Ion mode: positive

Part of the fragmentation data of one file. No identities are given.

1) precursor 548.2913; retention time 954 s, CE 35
235.108 (5), 279.152 (9), 323.156 (7), 323.180 (12), 367.209 (7), 429.212 (5), 429.249 (8), 485.279 (50), 486.283 (6), 531.236 (100)

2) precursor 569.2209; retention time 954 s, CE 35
277.104 (8), 321.132 (11), 365.160 (7), 423.169 (10), 467.156 (23), 467.199 (35), 512.189 (65), 512.239 (100), 525.194 (14), 525.245 (21)

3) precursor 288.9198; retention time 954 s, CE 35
164.071 (15), 201.100 (22), 247.893 (62), 265.038 (15), 265.904 (100), 266.024 (18), 271.098 (13), 271.134 (10), 271.169 (14), 271.206 (12)

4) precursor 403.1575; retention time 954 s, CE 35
227.101 (100), 228.075 (8)

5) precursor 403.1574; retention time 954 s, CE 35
227.111 (100), 228.063 (2)

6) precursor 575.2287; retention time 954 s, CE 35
517.245 (100), 517.283 (5), 518.198 (7)

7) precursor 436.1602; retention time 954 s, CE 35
189.055 (11), 259.094 (5), 260.128 (100), 261.073 (10), 261.111 (5), 261.131 (8), 261.147 (4), 279.090 (5), 377.091 (22), 421.113 (4)

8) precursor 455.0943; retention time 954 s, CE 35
267.090 (2), 279.157 (11), 299.201 (4), 317.211 (4), 375.137 (100), 376.140 (16), 415.073 (4), 427.023 (2), 433.084 (4), 437.179 (6)

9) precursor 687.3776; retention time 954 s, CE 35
666.936 (1), 667.138 (1), 667.338 (1), 687.377 (100)

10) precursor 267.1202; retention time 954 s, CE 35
136.062 (7), 153.052 (100), 223.130 (22), 225.043 (16), 235.096 (15), 243.054 (33), 243.090 (10), 244.057 (12), 249.111 (38), 249.185 (8)

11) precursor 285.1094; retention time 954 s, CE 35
181.062 (9), 203.075 (38), 205.047 (6), 212.080 (7), 225.088 (94), 234.094 (100), 243.054 (18), 247.101 (73), 256.107 (51), 262.107 (85)

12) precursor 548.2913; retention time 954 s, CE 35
191.095 (2), 323.156 (2), 323.180 (4), 427.233 (2), 485.234 (28), 485.279 (6), 531.287 (100), 531.328 (6), 532.239 (2), 532.290 (3)
